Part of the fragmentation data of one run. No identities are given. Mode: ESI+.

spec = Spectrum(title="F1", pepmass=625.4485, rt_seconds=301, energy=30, ions=[(465.2294, 21.74), (479.2439, 37.84), (493.2608, 19.17), (537.2502, 16.73), (538.2570, 34.27), (551.2662, 20.84), (552.2730, 100.00), (553.2758, 22.16), (565.2810, 81.36), (566.2826, 26.06)])

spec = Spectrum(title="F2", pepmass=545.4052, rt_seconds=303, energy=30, ions=[(67.0543, 0.54), (69.0700, 0.70), (81.0696, 1.21), (95.0854, 1.26), (107.0855, 0.60), (109.1014, 0.67), (123.1172, 0.55), (307.2634, 1.45), (545.4026, 100.00)])

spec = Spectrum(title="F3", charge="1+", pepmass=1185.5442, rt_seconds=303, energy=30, ions=[(533.2538, 12.59), (593.2746, 100.00), (594.2764, 18.16)])

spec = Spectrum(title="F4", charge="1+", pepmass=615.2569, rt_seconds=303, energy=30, ions=[(510.2034, 4.05), (539.2419, 100.00), (540.2451, 21.39)])

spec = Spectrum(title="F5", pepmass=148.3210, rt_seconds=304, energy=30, ions=[(148.0738, 10.46), (148.1129, 9.74), (149.0237, 100.00), (149.0598, 12.62), (149.0965, 27.78), (149.1324, 97.90), (447.3763, 11.90), (979.1459, 9.70)])

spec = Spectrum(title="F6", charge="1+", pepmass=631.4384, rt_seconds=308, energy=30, ions=[(351.2148, 1.31), (631.4392, 100.00)])

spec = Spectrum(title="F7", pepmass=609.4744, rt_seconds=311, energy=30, ions=[(309.2788, 15.14), (310.2818, 7.60), (461.2283, 8.93), (462.2339, 10.49), (463.2388, 5.95), (547.2700, 7.96), (548.2736, 52.23), (549.2764, 100.00), (550.2791, 10.31), (577.2691, 4.32)])

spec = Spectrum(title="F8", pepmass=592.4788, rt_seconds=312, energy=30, ions=[(65.9210, 18.24), (309.2791, 9.84), (460.2254, 6.77), (461.2343, 8.61), (505.2213, 6.36), (533.2551, 100.00), (565.2830, 4.02)])

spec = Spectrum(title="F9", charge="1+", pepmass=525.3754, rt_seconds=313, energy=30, ions=[(60.0443, 0.61), (71.0856, 0.61), (89.0596, 0.94), (133.0861, 0.53), (200.2010, 0.66), (506.4931, 0.55), (525.3760, 100.00)])

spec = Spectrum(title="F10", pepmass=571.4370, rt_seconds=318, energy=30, ions=[(81.0699, 66.70), (89.0596, 63.92), (93.0698, 55.81), (95.0856, 57.62), (107.0856, 69.29), (119.0856, 83.30), (133.1011, 60.40), (145.1015, 67.77), (478.3724, 55.76), (571.4301, 100.00)])

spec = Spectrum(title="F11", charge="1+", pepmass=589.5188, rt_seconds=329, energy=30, ions=[(67.0543, 29.17), (69.0699, 23.03), (71.0856, 19.10), (81.0699, 50.59), (83.0855, 22.97), (95.0855, 55.66), (97.1013, 20.89), (109.1011, 31.27), (123.1168, 16.54), (589.5253, 100.00)])

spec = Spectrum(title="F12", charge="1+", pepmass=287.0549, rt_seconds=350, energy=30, ions=[(286.3089, 5.89), (287.0550, 100.00), (287.2358, 0.70), (287.3111, 0.90)])

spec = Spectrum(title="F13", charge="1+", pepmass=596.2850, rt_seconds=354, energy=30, ions=[(317.2087, 7.77), (461.2300, 2.50), (462.2331, 5.27), (463.2396, 3.99), (507.2273, 3.21), (533.2574, 2.44), (534.2580, 6.33), (535.2609, 38.97), (536.2642, 15.35), (596.2850, 100.00)])

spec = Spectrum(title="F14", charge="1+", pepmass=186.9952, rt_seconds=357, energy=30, ions=[(104.9922, 100.00)])

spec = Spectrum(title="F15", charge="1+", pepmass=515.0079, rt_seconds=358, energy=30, ions=[(104.9923, 74.66), (186.9953, 94.87), (268.9985, 100.00)])

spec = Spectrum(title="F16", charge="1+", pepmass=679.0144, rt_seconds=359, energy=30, ions=[(104.9922, 33.57), (186.9954, 69.82), (268.9985, 100.00), (270.0029, 4.36), (351.0030, 6.68), (433.0058, 21.77)])

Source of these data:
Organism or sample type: Medicago sativa (alfalfa silage)
MS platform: Thermo Orbitrap Exploris 120
Material: alfalfa silage
Method: positive mode
Treatment: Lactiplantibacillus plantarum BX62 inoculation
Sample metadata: factor: BX62 inoculation; sample source: BX62 Silage; chromatography: Reversed phase; Phenomenex Kinetex HILIC (50 x 2.1 mm, 2.6 μm)
Title: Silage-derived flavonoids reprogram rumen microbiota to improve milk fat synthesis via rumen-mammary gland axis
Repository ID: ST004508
